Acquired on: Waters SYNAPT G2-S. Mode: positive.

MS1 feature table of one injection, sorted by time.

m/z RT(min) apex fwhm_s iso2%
111.081 2.99 7.4e2 6 -
119.050 2.99 5.7e2 5 -
221.117 2.99 5.3e2 15 -
393.188 2.99 4.3e2 7 -
200.128 3.01 3.5e3 4 -
130.066 3.01 3.0e3 4 -
266.138 3.01 2.6e3 9 -
241.143 3.01 1.8e3 5 -
125.096 3.01 1.2e3 6 -
191.143 3.01 1.0e3 7 -
401.141 3.01 8.8e2 7 -
195.137 3.01 6.8e2 6 -
201.127 3.01 6.3e2 12 -
265.106 3.01 5.2e2 6 -
280.095 3.01 4.2e2 15 -
264.121 3.03 4.3e3 5 -
447.092 3.03 3.6e3 4 -
139.112 3.03 1.0e3 11 -
269.137 3.03 1.0e3 5 -
181.122 3.03 7.8e2 6 -
132.081 3.03 5.1e2 13 -
355.047 3.03 4.1e2 9 -
248.128 3.03 4.0e2 11 -
211.169 3.04 4.4e2 4 -
173.059 3.04 4.2e2 10 -
308.104 3.06 6.8e3 4 -
107.050 3.06 5.8e3 4 -
133.065 3.06 4.9e3 4 -
309.110 3.06 4.4e3 6 -
267.101 3.06 4.3e3 5 -
479.166 3.06 3.7e3 4 -
365.102 3.06 3.6e3 3 -
285.112 3.06 3.1e3 3 -
251.162 3.06 2.6e3 5 -
339.123 3.06 2.6e3 5 -
875.206 3.06 2.6e3 3 -
237.149 3.06 2.1e3 7 -
255.102 3.06 1.6e3 3 -
219.138 3.06 1.5e3 6 -
503.086 3.06 1.5e3 3 -
517.112 3.06 1.2e3 4 -
229.044 3.06 9.8e2 3 -
532.078 3.06 9.6e2 5 -
555.049 3.06 7.2e2 7 -
513.071 3.06 7.2e2 3 -
193.159 3.06 6.3e2 6 -
425.141 3.06 5.0e2 11 -
791.095 3.06 4.9e2 4 -
475.054 3.06 4.5e2 10 -
245.154 3.08 7.3e2 6 -
227.070 3.08 5.1e2 7 -
131.050 3.09 4.5e3 4 -
335.022 3.09 4.0e3 28 -
103.054 3.09 2.5e3 4 -
413.214 3.09 1.0e3 6 -
199.076 3.09 4.7e2 9 -
144.992 3.09 4.2e2 34 -
277.047 3.11 2.6e3 6 -
181.086 3.11 2.3e3 4 -
330.227 3.11 6.7e2 3 -
413.994 3.11 6.4e2 6 -
471.087 3.11 4.4e2 4 -
273.076 3.13 5.1e3 4 -
449.106 3.13 1.8e3 5 -
302.197 3.13 7.6e2 4 -
321.134 3.13 4.1e2 7 -
237.123 3.15 5.8e3 4 -
279.134 3.15 2.9e3 4 -
407.087 3.15 1.1e3 19 -
276.126 3.15 9.1e2 5 -
346.169 3.15 8.6e2 4 -
268.155 3.15 3.9e2 31 -
204.102 3.16 1.9e3 3 -
311.143 3.16 7.8e2 4 -
315.228 3.16 7.2e2 4 -
533.082 3.16 6.2e2 10 -
234.149 3.16 4.2e2 9 -
278.140 3.16 4.2e2 4 -
264.119 3.16 3.9e2 7 -
255.101 3.18 7.7e3 4 -
859.240 3.18 6.9e3 4 -
147.044 3.18 6.5e3 4 -
285.112 3.18 6.3e3 4 -
226.144 3.18 5.2e3 4 -
401.122 3.18 4.7e3 4 -
347.091 3.18 4.4e3 4 -
263.055 3.18 4.1e3 4 -
165.055 3.18 3.6e3 4 -
189.054 3.18 3.0e3 4 -
337.107 3.18 2.7e3 4 -
875.207 3.18 2.7e3 4 -
149.060 3.18 2.6e3 4 -
219.065 3.18 2.5e3 4 -
473.051 3.18 1.6e3 11 -
151.112 3.18 1.5e3 4 -
137.060 3.18 1.4e3 5 -
105.070 3.18 1.4e3 6 -
503.085 3.18 1.2e3 5 -
201.054 3.18 1.1e3 3 -
503.123 3.18 1.1e3 8 -
321.111 3.18 1.0e3 7 -
194.066 3.18 9.6e2 4 -
188.047 3.18 9.6e2 4 -
121.065 3.18 9.3e2 4 -
135.045 3.18 8.6e2 4 -
513.072 3.18 8.4e2 4 -
317.060 3.18 8.3e2 4 -
199.021 3.18 7.1e2 5 -
159.029 3.18 5.8e2 4 -
177.055 3.18 4.8e2 28 -
269.136 3.20 1.8e3 4 -
472.046 3.20 9.1e2 6 -
211.133 3.20 7.2e2 4 -
358.222 3.20 3.8e2 7 -
518.114 3.20 3.6e2 10 -
240.159 3.21 2.3e3 5 -
259.097 3.21 1.9e3 6 -
466.171 3.21 1.1e3 4 -
1132.443 3.21 8.1e2 7 -
165.127 3.21 6.6e2 7 -
463.099 3.21 6.1e2 12 -
147.117 3.21 5.7e2 18 -
238.144 3.23 7.3e3 5 -
156.066 3.23 5.4e3 5 -
163.112 3.23 4.2e3 5 -
191.143 3.23 3.1e3 5 -
121.102 3.23 2.7e3 5 -
260.126 3.23 2.4e3 4 -
280.153 3.23 1.6e3 5 -
209.154 3.23 1.4e3 5 -
135.117 3.23 1.4e3 5 -
173.133 3.23 1.2e3 4 -
294.108 3.23 1.0e3 4 -
109.065 3.23 8.9e2 7 -
177.165 3.23 7.6e2 6 -
407.167 3.23 7.5e2 10 -
1132.111 3.23 6.5e2 5 -
231.137 3.23 5.8e2 6 -
285.076 3.26 4.5e3 12 -
309.178 3.26 3.6e3 5 -
291.120 3.26 8.4e2 5 -
425.178 3.26 8.2e2 9 -
337.162 3.26 3.7e2 8 -
275.125 3.28 2.9e3 6 -
235.133 3.28 1.9e3 7 -
217.123 3.28 1.2e3 5 -
189.127 3.28 8.6e2 8 -
306.132 3.28 8.4e2 10 -
207.138 3.28 6.3e2 14 -
412.142 3.30 3.8e3 4 -
331.081 3.30 2.2e3 3 -
376.222 3.30 7.4e2 13 -
220.079 3.30 6.4e2 4 -
307.059 3.30 5.7e2 11 -
288.119 3.30 3.6e2 10 -
459.128 3.31 7.6e3 4 -
256.154 3.31 3.1e3 5 -
396.111 3.31 1.8e3 5 -
477.101 3.31 1.6e3 4 -
181.123 3.31 1.4e3 4 -
235.095 3.31 1.0e3 4 -
279.079 3.31 8.3e2 3 -
265.142 3.31 7.2e2 10 -
307.056 3.31 6.0e2 8 -
254.096 3.31 4.3e2 4 -
415.163 3.33 4.1e3 3 -
211.094 3.33 3.0e3 5 -
227.059 3.33 3.0e3 5 -
287.091 3.33 1.9e3 7 -
242.082 3.33 1.6e3 4 -
430.129 3.33 1.3e3 4 -
273.103 3.33 1.3e3 4 -
233.076 3.33 1.3e3 4 -
193.121 3.33 9.1e2 10 -
302.055 3.33 6.2e2 4 -
209.049 3.33 6.1e2 4 -
145.068 3.33 6.0e2 3 -
264.122 3.33 5.4e2 4 -
279.156 3.33 4.6e2 10 -
249.147 3.33 4.2e2 10 -
233.117 3.33 4.0e2 45 -
251.126 3.35 1.4e3 5 -
161.060 3.35 1.3e3 4 -
216.138 3.35 1.0e3 4 -
133.065 3.35 4.6e2 6 -
175.112 3.35 4.2e2 23 -
103.057 3.35 4.1e2 5 -
197.128 3.36 6.2e3 4 -
365.120 3.36 3.2e3 4 -
307.117 3.36 1.9e3 5 -
194.066 3.36 1.4e3 4 -
569.188 3.36 1.3e3 4 -
311.182 3.36 1.2e3 4 -
221.128 3.36 1.2e3 4 -
273.112 3.36 1.0e3 5 -
466.172 3.36 9.1e2 5 -
379.169 3.36 8.1e2 4 -
153.054 3.36 7.8e2 4 -
427.090 3.36 7.3e2 3 -
271.097 3.36 6.0e2 4 -
309.167 3.36 4.2e2 8 -
265.104 3.36 3.9e2 10 -
227.175 3.38 1.8e3 4 -
295.151 3.38 1.6e3 7 -
199.181 3.38 8.6e2 5 -
257.136 3.38 4.4e2 10 -
345.152 3.38 4.1e2 5 -
146.061 3.38 4.1e2 14 -
267.121 3.40 4.4e2 10 -
223.132 3.40 3.9e2 18 -
460.212 3.42 2.3e3 4 -
293.138 3.42 1.5e3 5 -
197.081 3.42 1.4e3 4 -
509.163 3.42 7.1e2 4 -
230.140 3.42 5.0e2 3 -
198.112 3.42 4.8e2 8 -
259.107 3.42 4.3e2 4 -
158.063 3.42 3.8e2 4 -
130.066 3.43 2.6e3 4 -
282.181 3.43 1.6e3 3 -
271.060 3.43 1.4e3 6 -
358.222 3.43 1.0e3 6 -
165.092 3.43 9.9e2 4 -
541.802 3.43 9.3e2 4 -
197.118 3.43 6.6e2 5 -
151.076 3.43 6.3e2 6 -
311.148 3.43 5.4e2 10 -
236.168 3.43 3.7e2 35 -
238.106 3.45 2.6e3 4 -
193.086 3.45 2.5e3 4 -
141.092 3.45 1.1e3 4 -
170.118 3.45 6.2e2 4 -
508.180 3.47 5.5e3 4 -
229.123 3.47 2.5e3 4 -
247.133 3.47 2.4e3 4 -
315.123 3.47 2.1e3 4 -
513.136 3.47 1.8e3 4 -
297.112 3.47 1.3e3 4 -
201.127 3.47 8.7e2 4 -
205.123 3.47 4.1e2 48 -
342.054 3.48 6.2e3 6 -
344.151 3.48 5.0e2 7 -
234.149 3.50 6.4e3 5 -
218.079 3.50 6.1e3 5 -
233.141 3.50 4.6e3 5 -
209.117 3.50 3.8e3 5 -
275.125 3.50 3.1e3 5 -
173.084 3.50 2.4e3 5 -
235.133 3.50 1.9e3 5 -
411.162 3.50 1.7e3 5 -
186.092 3.50 1.5e3 6 -
218.117 3.50 1.4e3 5 -
144.081 3.50 1.4e3 5 -
360.065 3.50 1.0e3 5 -
204.139 3.50 9.8e2 5 -
181.085 3.50 8.0e2 5 -
132.081 3.50 4.5e2 6 -
162.022 3.53 2.2e3 4 -
195.099 3.53 1.4e3 4 -
385.182 3.53 1.3e3 6 -
356.243 3.53 1.3e3 5 -
142.068 3.53 7.4e2 5 -
205.086 3.53 5.3e2 4 -
413.141 3.53 5.2e2 6 -
215.128 3.55 5.3e2 7 -
158.003 3.55 3.7e2 30 -
278.136 3.56 2.1e3 4 -
354.137 3.56 1.4e3 5 -
256.154 3.56 1.4e3 4 -
383.168 3.56 1.3e3 4 -
485.180 3.56 9.6e2 7 -
471.154 3.56 8.6e2 8 -
252.160 3.56 7.3e2 4 -
238.143 3.56 5.9e2 10 -
249.149 3.56 4.7e2 8 -
271.060 3.58 6.9e3 5 -
133.101 3.58 6.8e3 4 -
211.169 3.58 6.2e3 4 -
425.154 3.58 5.8e3 4 -
193.159 3.58 5.3e3 4 -
369.190 3.58 3.7e3 5 -
119.086 3.58 3.0e3 5 -
387.201 3.58 2.5e3 4 -
541.094 3.58 2.1e3 5 -
404.228 3.58 1.7e3 4 -
440.111 3.58 1.3e3 4 -
441.119 3.58 1.1e3 4 -
233.152 3.58 9.5e2 5 -
135.117 3.58 9.4e2 6 -
213.077 3.58 9.0e2 4 -
125.096 3.58 8.8e2 5 -
105.070 3.58 7.9e2 5 -
431.164 3.58 7.5e2 4 -
269.136 3.58 4.8e2 25 -
153.091 3.60 1.8e3 4 -
294.131 3.60 1.2e3 5 -
344.197 3.60 1.2e3 4 -
369.115 3.60 1.1e3 4 -
151.112 3.60 8.0e2 6 -
301.163 3.60 7.2e2 4 -
223.095 3.60 7.0e2 4 -
158.097 3.60 3.6e2 9 -
254.139 3.62 1.8e3 3 -
179.107 3.62 1.3e3 5 -
308.146 3.62 9.8e2 4 -
272.150 3.62 9.0e2 4 -
268.154 3.62 7.1e2 7 -
207.065 3.63 5.8e2 5 -
262.111 3.63 4.3e2 15 -
165.055 3.63 4.1e2 6 -
225.148 3.63 3.8e2 8 -
159.957 3.63 3.7e2 11 -
372.238 3.65 2.6e3 4 -
345.151 3.65 8.8e2 5 -
196.145 3.67 4.5e2 3 -
163.076 3.68 5.5e2 11 -
221.117 3.70 5.3e2 6 -
295.188 3.70 4.3e2 7 -
281.149 3.72 6.7e3 4 -
249.146 3.72 4.5e3 4 -
239.139 3.72 2.4e3 4 -
134.097 3.72 1.6e3 4 -
176.107 3.72 1.4e3 4 -
221.129 3.72 1.0e3 4 -
173.133 3.72 5.0e2 6 -
223.094 3.72 4.3e2 6 -
409.022 3.72 4.3e2 14 -
309.167 3.72 4.3e2 14 -
267.120 3.74 2.5e3 5 -
372.238 3.74 1.7e3 6 -
319.105 3.74 1.6e3 3 -
297.167 3.74 1.6e3 7 -
368.149 3.74 1.6e3 5 -
148.112 3.74 1.2e3 4 -
195.100 3.74 1.0e3 7 -
322.122 3.74 7.3e2 7 -
237.111 3.74 5.8e2 13 -
325.113 3.74 5.6e2 3 -
247.170 3.74 3.9e2 6 -
135.117 3.75 7.6e3 5 -
149.133 3.75 6.7e3 5 -
153.128 3.75 6.5e3 5 -
308.119 3.75 6.5e3 5 -
206.154 3.75 6.2e3 5 -
299.055 3.75 5.6e3 6 -
293.136 3.75 5.5e3 5 -
195.138 3.75 5.5e3 5 -
118.050 3.75 3.6e3 5 -
323.183 3.75 2.8e3 7 -
133.101 3.75 2.5e3 5 -
273.112 3.75 2.1e3 5 -
159.117 3.75 1.9e3 5 -
351.143 3.75 1.5e3 5 -
224.164 3.75 1.5e3 5 -
466.171 3.75 1.5e3 5 -
311.143 3.75 1.4e3 5 -
235.133 3.75 1.4e3 8 -
151.112 3.75 1.3e3 5 -
314.134 3.75 1.1e3 5 -
286.107 3.75 1.1e3 6 -
107.086 3.75 1.0e3 6 -
383.114 3.75 9.6e2 7 -
290.106 3.75 8.6e2 6 -
217.123 3.75 7.9e2 6 -
278.136 3.75 7.9e2 8 -
253.142 3.75 7.8e2 7 -
131.086 3.75 7.2e2 5 -
321.167 3.75 7.2e2 6 -
118.065 3.75 5.6e2 8 -
301.071 3.75 4.8e2 28 -
117.070 3.75 4.5e2 5 -
374.250 3.75 4.0e2 21 -
324.087 3.75 4.0e2 5 -
247.094 3.75 3.7e2 12 -
123.044 3.75 3.6e2 5 -
210.110 3.77 2.2e3 5 -
226.074 3.77 1.5e3 5 -
291.119 3.77 1.5e3 5 -
258.091 3.77 4.1e2 8 -
205.123 3.77 3.8e2 10 -
209.117 3.80 2.4e3 5 -
411.162 3.80 9.7e2 4 -
209.154 3.80 8.7e2 4 -
191.143 3.80 7.9e2 6 -
507.113 3.82 5.3e3 5 -
331.080 3.82 1.9e3 6 -
216.138 3.82 5.6e2 5 -
374.255 3.82 4.2e2 7 -
319.151 3.82 3.7e2 10 -
156.066 3.83 6.9e2 5 -
163.112 3.83 6.9e2 12 -
238.144 3.83 4.5e2 11 -
203.110 3.85 2.8e3 5 -
125.096 3.85 1.9e3 5 -
291.157 3.85 1.4e3 5 -
143.107 3.85 5.4e2 4 -
301.075 3.85 3.8e2 6 -
247.133 3.87 2.2e3 5 -
249.073 3.87 2.2e3 4 -
167.071 3.87 2.1e3 4 -
